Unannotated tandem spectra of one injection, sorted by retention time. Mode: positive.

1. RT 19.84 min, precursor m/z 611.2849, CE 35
INTENSE at m/z 397.2438, 398.2318, 448.1927, 449.1951, 578.2242.
MODERATE at m/z 195.0480, 366.2051, 399.1931, 437.1450, 450.2734.
FAINT at m/z 236.1491, 369.1669, 436.1935, 579.2628.

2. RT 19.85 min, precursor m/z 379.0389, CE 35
INTENSE at m/z 309.9695, 310.9810.

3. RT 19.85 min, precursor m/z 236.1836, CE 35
INTENSE at m/z 86.1069, 166.0608.
MODERATE at m/z 87.1072.
FAINT at m/z 151.0529.

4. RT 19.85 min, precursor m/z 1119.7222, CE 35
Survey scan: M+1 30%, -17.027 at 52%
INTENSE at m/z 888.8768, 1075.3340, 1101.2297.

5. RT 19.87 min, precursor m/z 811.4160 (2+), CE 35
INTENSE at m/z 679.8130, 736.5991.
MODERATE at m/z 680.5247, 722.5779, 737.4861, 788.5604, 1164.5276, 1165.5244.
FAINT at m/z 665.8334, 666.4953, 787.8143, 793.1961, 801.7900, 1221.7047.

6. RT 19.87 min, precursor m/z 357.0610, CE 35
INTENSE at m/z 339.0504.
MODERATE at m/z 325.0658, 340.9971.

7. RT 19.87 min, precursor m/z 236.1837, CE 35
INTENSE at m/z 86.1035, 166.1040.
MODERATE at m/z 87.1216.
FAINT at m/z 151.0260.

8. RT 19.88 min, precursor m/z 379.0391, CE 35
INTENSE at m/z 309.9719, 310.9592.

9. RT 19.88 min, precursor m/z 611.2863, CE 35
INTENSE at m/z 397.2432, 398.2564, 448.2259, 449.2048, 578.2269.
MODERATE at m/z 195.0921, 366.2525, 369.2282, 399.2992, 437.1778, 450.2103, 579.3837.
FAINT at m/z 368.1927, 436.2148.

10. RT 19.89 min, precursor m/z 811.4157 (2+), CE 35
INTENSE at m/z 680.1098, 736.3137, 737.0103, 788.0933.
MODERATE at m/z 666.0789, 681.0499, 722.6344, 793.6394, 801.7066, 1065.5217, 1164.5491, 1165.5632, 1221.5398.
FAINT at m/z 1066.4650.

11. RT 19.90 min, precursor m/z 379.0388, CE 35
INTENSE at m/z 310.0151, 310.9890.

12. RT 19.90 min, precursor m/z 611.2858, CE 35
INTENSE at m/z 397.3251, 398.3124, 448.2346, 449.2623, 578.3205.
MODERATE at m/z 195.1117, 399.2757, 437.1997, 450.2969.
FAINT at m/z 365.3605, 366.2792, 369.3169, 436.2709, 579.3853.

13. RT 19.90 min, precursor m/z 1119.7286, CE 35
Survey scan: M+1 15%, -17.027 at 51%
INTENSE at m/z 380.1724.

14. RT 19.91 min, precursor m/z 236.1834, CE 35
INTENSE at m/z 86.1000, 166.1108.
MODERATE at m/z 87.1128, 151.0789.

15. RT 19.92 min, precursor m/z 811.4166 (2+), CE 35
INTENSE at m/z 680.1064, 736.5745.
MODERATE at m/z 666.0855, 722.6673, 737.4827, 787.8697, 788.5479, 1164.5311.
FAINT at m/z 680.9964, 793.2612, 1065.4893, 1066.4731, 1165.5452, 1221.6001.

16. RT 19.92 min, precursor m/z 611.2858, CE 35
INTENSE at m/z 397.2610, 398.2600, 448.2543, 449.2266.
MODERATE at m/z 195.1099, 399.2444, 437.1857, 450.2361, 578.2539.
FAINT at m/z 196.1431, 365.3484, 366.2194, 369.2596, 579.3618.

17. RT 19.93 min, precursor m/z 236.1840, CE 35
INTENSE at m/z 86.1142, 166.0790.
MODERATE at m/z 87.0963.
FAINT at m/z 151.0399.

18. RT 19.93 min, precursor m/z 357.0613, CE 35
INTENSE at m/z 339.0586.
MODERATE at m/z 340.9735.
FAINT at m/z 325.0507.

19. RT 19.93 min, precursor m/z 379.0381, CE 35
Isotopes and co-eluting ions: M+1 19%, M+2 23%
INTENSE at m/z 309.9728, 310.9763.

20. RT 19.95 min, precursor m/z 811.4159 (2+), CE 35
INTENSE at m/z 736.5893.
MODERATE at m/z 666.0767, 679.8389, 680.4861, 722.7485, 737.5673, 787.8946, 788.7684, 1164.5693.
FAINT at m/z 793.1577, 801.7862, 1065.4677, 1165.5499, 1221.6257.

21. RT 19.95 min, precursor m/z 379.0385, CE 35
INTENSE at m/z 309.9913, 310.9910.

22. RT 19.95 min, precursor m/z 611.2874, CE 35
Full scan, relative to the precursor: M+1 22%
INTENSE at m/z 397.2861, 398.2916, 448.2329, 449.2253, 578.2858.
MODERATE at m/z 195.0688, 366.2713, 399.2659, 437.1770, 450.2110, 579.3527.
FAINT at m/z 196.0801, 369.3132, 436.2110.

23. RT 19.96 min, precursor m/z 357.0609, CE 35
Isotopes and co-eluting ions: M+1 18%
INTENSE at m/z 339.0630.
MODERATE at m/z 325.0774, 340.9771.

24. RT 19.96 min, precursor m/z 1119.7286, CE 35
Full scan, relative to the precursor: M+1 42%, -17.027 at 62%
INTENSE at m/z 666.7828, 788.1753.

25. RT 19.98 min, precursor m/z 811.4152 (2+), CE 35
INTENSE at m/z 680.0791, 736.6379.
MODERATE at m/z 666.1248, 680.9881, 722.6843, 737.5251, 788.6221, 1164.5465.
FAINT at m/z 787.8636, 793.2806, 801.8547, 1065.4626, 1165.5688, 1221.6134.

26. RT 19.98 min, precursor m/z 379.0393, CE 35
INTENSE at m/z 309.9790, 310.9720.

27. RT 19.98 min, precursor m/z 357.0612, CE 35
INTENSE at m/z 339.0639.
MODERATE at m/z 325.0046, 341.0069.

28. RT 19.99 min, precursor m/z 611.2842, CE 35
INTENSE at m/z 397.2784, 398.2961, 448.2159, 449.2678, 578.2172.
MODERATE at m/z 195.0751, 366.2039, 399.2849, 437.2415, 450.3425.
FAINT at m/z 365.2178, 369.3018, 436.1325, 579.2547.

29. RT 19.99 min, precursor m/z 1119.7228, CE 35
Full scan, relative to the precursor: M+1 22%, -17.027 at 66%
INTENSE at m/z 675.8347, 1033.7206.

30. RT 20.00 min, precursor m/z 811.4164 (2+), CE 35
INTENSE at m/z 680.1223, 736.5771.
MODERATE at m/z 666.1013, 722.6234, 737.4858, 788.1035, 1164.5566.
FAINT at m/z 681.1077, 793.1909, 801.6714, 1065.5071, 1066.4629, 1165.5515, 1221.5778.

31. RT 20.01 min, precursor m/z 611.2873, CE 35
INTENSE at m/z 397.2769, 398.2626, 448.2328, 449.2369, 578.2516.
MODERATE at m/z 195.0789, 366.2565, 399.2803, 437.2042, 450.2186.
FAINT at m/z 236.2738, 369.2243, 436.2864, 579.3178.

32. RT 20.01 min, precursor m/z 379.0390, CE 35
INTENSE at m/z 310.0049, 310.9349.

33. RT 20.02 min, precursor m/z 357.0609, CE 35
INTENSE at m/z 339.1580.
MODERATE at m/z 325.0044, 340.9833.

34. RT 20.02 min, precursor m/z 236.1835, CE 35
INTENSE at m/z 86.0831, 166.1170.
MODERATE at m/z 87.0548.
FAINT at m/z 151.1473.

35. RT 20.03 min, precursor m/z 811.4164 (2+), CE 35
INTENSE at m/z 680.1212, 736.5764.
MODERATE at m/z 722.6089, 737.4765, 788.1062, 1164.5394, 1165.5642.
FAINT at m/z 665.8743, 666.5689, 681.0662, 789.0486, 793.3293, 801.7416, 1065.4796.

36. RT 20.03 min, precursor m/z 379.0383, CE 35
INTENSE at m/z 309.9748, 310.9807.

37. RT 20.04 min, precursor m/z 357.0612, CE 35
INTENSE at m/z 339.0477.
MODERATE at m/z 325.0218, 341.0271.

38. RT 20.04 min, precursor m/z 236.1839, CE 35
INTENSE at m/z 86.1060, 166.1177.
FAINT at m/z 151.1012.

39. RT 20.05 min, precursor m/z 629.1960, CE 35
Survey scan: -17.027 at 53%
INTENSE at m/z 206.9934, 223.1688, 355.1420, 371.1042, 372.0439, 445.9249, 548.8953, 568.1406, 573.5338, 582.8766, 593.8078, 610.6453, 614.9194.
MODERATE at m/z 499.5999.

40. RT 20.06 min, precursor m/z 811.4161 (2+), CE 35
INTENSE at m/z 680.0677, 736.5992.
MODERATE at m/z 681.0186, 722.6395, 737.5045, 788.1000, 1164.5215.
FAINT at m/z 665.7779, 666.4879, 793.2324, 801.7314, 1065.4646, 1165.5364, 1221.7010.

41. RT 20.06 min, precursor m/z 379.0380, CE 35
INTENSE at m/z 309.9924, 311.0007.

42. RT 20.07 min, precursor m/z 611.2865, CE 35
INTENSE at m/z 397.2864, 398.2787, 448.2040, 449.2115, 578.2792.
MODERATE at m/z 195.0963, 366.2628, 399.2836, 437.2321, 450.2036.
FAINT at m/z 368.2217, 369.1900, 436.2244, 579.3587.

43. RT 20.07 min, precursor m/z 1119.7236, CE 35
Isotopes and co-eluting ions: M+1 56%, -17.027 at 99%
INTENSE at m/z 616.3419, 633.1255, 897.3932, 1101.6388.

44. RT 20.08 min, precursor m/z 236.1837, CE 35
INTENSE at m/z 86.0731, 166.1136.
MODERATE at m/z 87.0821.
FAINT at m/z 151.1521.

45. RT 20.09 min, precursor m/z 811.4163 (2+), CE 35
INTENSE at m/z 680.0974, 736.5823.
MODERATE at m/z 737.5150, 788.1450, 1164.5115, 1165.5525.
FAINT at m/z 666.5628, 681.0498, 722.3845, 723.0322, 793.2526, 801.7508, 1065.3855, 1221.5723.

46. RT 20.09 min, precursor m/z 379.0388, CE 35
INTENSE at m/z 309.9940, 310.9840.

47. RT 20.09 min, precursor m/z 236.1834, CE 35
INTENSE at m/z 86.0939, 166.0950.
MODERATE at m/z 87.1097, 151.0378.

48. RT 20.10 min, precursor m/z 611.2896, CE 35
INTENSE at m/z 397.2322, 398.2525, 448.2033, 449.1678, 578.1840.
MODERATE at m/z 195.0440, 366.3071, 369.1963, 399.1802, 437.1983, 450.2877.
FAINT at m/z 236.1214, 436.2836, 579.2066.

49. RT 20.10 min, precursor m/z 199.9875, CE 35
INTENSE at m/z 158.9898.
MODERATE at m/z 98.1175, 111.1014, 122.1041, 124.0177, 156.0082.
FAINT at m/z 69.0940, 70.0654, 95.1043, 101.1074, 126.0600, 157.1725, 181.2089, 182.1882.

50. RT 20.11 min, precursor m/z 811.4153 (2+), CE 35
INTENSE at m/z 680.0782, 736.3132, 736.9990, 788.1283.
MODERATE at m/z 666.1039, 681.0114, 722.7097, 737.9322, 789.0909, 794.0284, 1065.5385, 1164.5305, 1165.6602, 1221.6818.

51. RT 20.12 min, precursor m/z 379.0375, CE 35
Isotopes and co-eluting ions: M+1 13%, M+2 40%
INTENSE at m/z 310.1295, 311.0227.

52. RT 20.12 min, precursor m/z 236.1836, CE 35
INTENSE at m/z 86.1128, 166.1013.
MODERATE at m/z 87.0921.
FAINT at m/z 151.1430.

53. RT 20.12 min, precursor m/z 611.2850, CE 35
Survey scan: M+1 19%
INTENSE at m/z 397.2870, 398.2766, 448.2277, 449.2434, 578.3212.
MODERATE at m/z 195.0811, 366.2588, 399.3483, 437.2021, 450.2020.
FAINT at m/z 236.1326, 369.2895, 436.2075, 579.3245.

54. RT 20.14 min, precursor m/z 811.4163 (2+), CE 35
INTENSE at m/z 680.1343, 736.5947.
MODERATE at m/z 666.0599, 737.5457, 788.1286, 1164.5469.
FAINT at m/z 681.0764, 722.6271, 727.8983, 793.2192, 801.6890, 1065.4971, 1165.5820, 1221.5054.

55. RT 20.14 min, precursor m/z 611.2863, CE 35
INTENSE at m/z 397.3664, 398.2885, 448.2331, 449.2610.
MODERATE at m/z 195.1444, 366.2561, 399.2753, 437.2003, 450.2935, 578.2781.
FAINT at m/z 236.2389, 369.2015, 436.2252, 579.3668.

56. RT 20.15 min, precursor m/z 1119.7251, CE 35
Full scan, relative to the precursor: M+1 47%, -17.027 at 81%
INTENSE at m/z 502.6486, 938.1863, 1021.4540.

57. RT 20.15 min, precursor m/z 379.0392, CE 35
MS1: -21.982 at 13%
INTENSE at m/z 309.9870, 310.9976.

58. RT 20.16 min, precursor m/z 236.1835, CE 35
INTENSE at m/z 86.1053, 166.1234.
FAINT at m/z 151.0547.

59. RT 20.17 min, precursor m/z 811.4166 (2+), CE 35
INTENSE at m/z 680.1060, 736.8601.
MODERATE at m/z 788.1287, 1164.5508.
FAINT at m/z 665.8288, 666.5408, 681.1027, 722.3296, 723.1040, 736.1224, 793.6082, 1065.4816, 1165.5822, 1221.5427.

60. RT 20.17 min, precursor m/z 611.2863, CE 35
INTENSE at m/z 397.2614, 398.2316, 448.1483, 449.1943, 578.2343.
MODERATE at m/z 195.1120, 366.1938, 399.2209, 437.1660, 450.2438.
FAINT at m/z 365.1985, 369.1744, 436.2393, 579.2757.

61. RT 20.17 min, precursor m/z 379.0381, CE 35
INTENSE at m/z 309.9605, 310.9466.

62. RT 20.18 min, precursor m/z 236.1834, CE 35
INTENSE at m/z 86.1229, 166.0824.
FAINT at m/z 151.1708, 221.0816.

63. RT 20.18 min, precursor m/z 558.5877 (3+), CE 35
INTENSE at m/z 462.3467, 471.6951.
MODERATE at m/z 456.3806, 503.6995, 543.9531, 546.6829.
FAINT at m/z 465.7299, 466.4244, 497.9837, 503.0338, 509.3492, 540.8808, 547.4703, 706.8145.

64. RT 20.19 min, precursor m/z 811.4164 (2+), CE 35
INTENSE at m/z 680.0893, 736.6096.
MODERATE at m/z 666.0781, 737.4686, 788.1857, 1164.5122, 1165.5941.
FAINT at m/z 681.0381, 722.3908, 723.0942, 793.2308, 801.6983, 1065.4644, 1221.5032.

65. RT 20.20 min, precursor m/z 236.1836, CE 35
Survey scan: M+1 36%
INTENSE at m/z 86.0814, 166.0857.
MODERATE at m/z 87.0984.
FAINT at m/z 151.1448, 221.0703.

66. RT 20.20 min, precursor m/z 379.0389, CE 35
INTENSE at m/z 310.0112, 310.9904.

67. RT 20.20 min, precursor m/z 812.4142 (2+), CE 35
INTENSE at m/z 680.5976, 736.9322, 737.5927.
MODERATE at m/z 667.0168, 681.5836, 723.3364, 788.8605, 789.5378, 794.1761, 1165.6169, 1166.5630.
FAINT at m/z 738.4913, 1066.5026, 1223.5435.

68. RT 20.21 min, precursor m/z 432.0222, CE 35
INTENSE at m/z 399.1620, 400.0413, 413.0995, 414.3097, 415.0161, 416.0576.
MODERATE at m/z 386.1789.
FAINT at m/z 359.8169, 385.1503, 396.2097, 405.0098, 416.9532.

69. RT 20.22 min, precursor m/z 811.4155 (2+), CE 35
INTENSE at m/z 680.1483, 736.3254, 737.0078, 788.1010.
MODERATE at m/z 666.0304, 681.0921, 722.6697, 1065.4324, 1164.5431, 1165.5911.
FAINT at m/z 792.9818, 793.7026, 1221.4843, 1222.5995.

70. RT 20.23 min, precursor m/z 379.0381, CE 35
INTENSE at m/z 309.9753, 310.9778.

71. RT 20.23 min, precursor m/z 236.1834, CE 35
INTENSE at m/z 86.1228, 166.0751.
FAINT at m/z 151.1738.

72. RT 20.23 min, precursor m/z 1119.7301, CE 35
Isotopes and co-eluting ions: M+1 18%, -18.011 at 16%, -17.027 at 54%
INTENSE at m/z 972.8365, 974.9587, 1077.1633.
MODERATE at m/z 602.3351, 988.0809, 1027.9897.

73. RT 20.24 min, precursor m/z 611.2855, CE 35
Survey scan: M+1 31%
INTENSE at m/z 397.2357, 398.2742, 448.2931, 449.1960, 578.2045.
MODERATE at m/z 195.0692, 366.2153, 399.3738, 437.2066, 450.3370.
FAINT at m/z 196.1170, 236.1944, 369.2119, 579.2464.

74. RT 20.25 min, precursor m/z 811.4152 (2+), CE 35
INTENSE at m/z 680.1141, 736.3386, 737.0036.
MODERATE at m/z 666.0334, 680.9965, 722.6017, 788.0860, 1164.5906, 1165.5087.
FAINT at m/z 789.0006, 792.9995, 801.7285, 1065.4985, 1222.6013.

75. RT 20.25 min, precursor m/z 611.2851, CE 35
INTENSE at m/z 397.2535, 398.2621, 448.1431, 449.1977.
MODERATE at m/z 195.0668, 366.3527, 369.2582, 399.3332, 437.1678, 450.2843, 578.2894.
FAINT at m/z 236.2551, 368.2023, 579.3090.

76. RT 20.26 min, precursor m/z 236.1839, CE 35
INTENSE at m/z 86.0870, 166.0869.
MODERATE at m/z 87.1085.
FAINT at m/z 151.1697.

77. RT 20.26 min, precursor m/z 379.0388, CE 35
INTENSE at m/z 309.9807, 310.9516.

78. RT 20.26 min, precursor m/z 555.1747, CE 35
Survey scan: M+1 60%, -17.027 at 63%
INTENSE at m/z 370.9810, 371.9783, 508.8991, 537.0501, 548.4340.
MODERATE at m/z 354.9990, 356.0195, 457.6951, 462.2385, 499.6983, 528.0159, 533.0463, 539.7626, 543.3306.

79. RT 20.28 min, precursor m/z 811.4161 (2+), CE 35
INTENSE at m/z 680.0567, 736.6010.
MODERATE at m/z 666.1384, 737.5073, 787.8328, 788.5938, 1164.5579.
FAINT at m/z 681.0263, 722.3735, 723.1301, 793.1558, 1065.5032, 1165.6102, 1221.6023.

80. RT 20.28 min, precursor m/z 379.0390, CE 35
INTENSE at m/z 309.9991, 310.9586.

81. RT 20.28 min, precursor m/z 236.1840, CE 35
INTENSE at m/z 86.0961, 166.1057.
FAINT at m/z 151.0533.

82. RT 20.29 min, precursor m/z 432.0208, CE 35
INTENSE at m/z 399.0499, 400.1157, 413.0897, 413.9834, 415.0179, 415.9264.
FAINT at m/z 294.0562, 343.1564, 344.0769, 396.2152, 404.0370, 417.1997, 421.4534, 422.9056.

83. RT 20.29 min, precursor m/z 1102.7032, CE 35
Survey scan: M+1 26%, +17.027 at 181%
INTENSE at m/z 665.3043, 666.3746, 1084.5525.
MODERATE at m/z 486.2721, 607.3165, 647.2904, 648.3754, 892.4729, 1044.4841.
FAINT at m/z 339.2065, 485.2387, 487.3208, 608.2183, 971.4912.

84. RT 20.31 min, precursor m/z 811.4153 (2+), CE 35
INTENSE at m/z 680.0728, 736.5915.
MODERATE at m/z 723.1105, 737.4907, 787.8353, 788.6725, 1164.5105, 1165.4972.
FAINT at m/z 665.8367, 666.5171, 681.0120, 722.3691, 1065.4905, 1221.5812.

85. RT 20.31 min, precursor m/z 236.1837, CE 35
INTENSE at m/z 86.0780, 166.1012.
MODERATE at m/z 87.1056.
FAINT at m/z 151.1080.

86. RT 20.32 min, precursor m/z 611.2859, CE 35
INTENSE at m/z 397.2476, 398.2695, 448.1941, 449.2363, 578.1699.
MODERATE at m/z 195.1543, 369.2134, 399.3690, 437.2418, 450.2202.
FAINT at m/z 236.1590, 366.2431, 436.2220, 579.3060.

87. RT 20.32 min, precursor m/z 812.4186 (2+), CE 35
INTENSE at m/z 680.5615, 737.2000, 738.0278.
MODERATE at m/z 666.6271, 681.4695, 723.6271, 789.1357, 1166.5593.
FAINT at m/z 793.8686, 794.6395, 802.7611, 1165.5852, 1167.6144, 1223.5664.

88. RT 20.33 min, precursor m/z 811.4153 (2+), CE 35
INTENSE at m/z 679.8836, 736.6285.
MODERATE at m/z 666.0873, 680.5417, 722.7230, 737.5402, 787.9371, 788.6638, 793.6388, 1164.6483.
FAINT at m/z 801.7183, 1065.4785, 1165.6062, 1221.5796.

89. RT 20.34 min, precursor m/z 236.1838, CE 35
INTENSE at m/z 86.0598, 166.1431.
FAINT at m/z 151.1293.

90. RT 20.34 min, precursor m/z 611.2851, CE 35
INTENSE at m/z 397.2441, 398.2646, 448.1933, 449.1924.
MODERATE at m/z 195.1537, 366.2480, 399.2780, 437.2155, 450.3540, 578.2787.
FAINT at m/z 236.0935, 365.1822, 369.2065, 579.2399.

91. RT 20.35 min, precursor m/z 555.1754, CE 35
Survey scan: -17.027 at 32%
INTENSE at m/z 371.3445, 372.1371, 538.1298.
MODERATE at m/z 356.0938, 508.3309, 508.9674, 512.9777, 519.9012, 526.5201, 534.3682, 536.2644, 537.1793, 539.0966, 539.8549.

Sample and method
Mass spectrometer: LTQ-FT (Thermo Fisher Scientific)
Sample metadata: a blank or control run
Data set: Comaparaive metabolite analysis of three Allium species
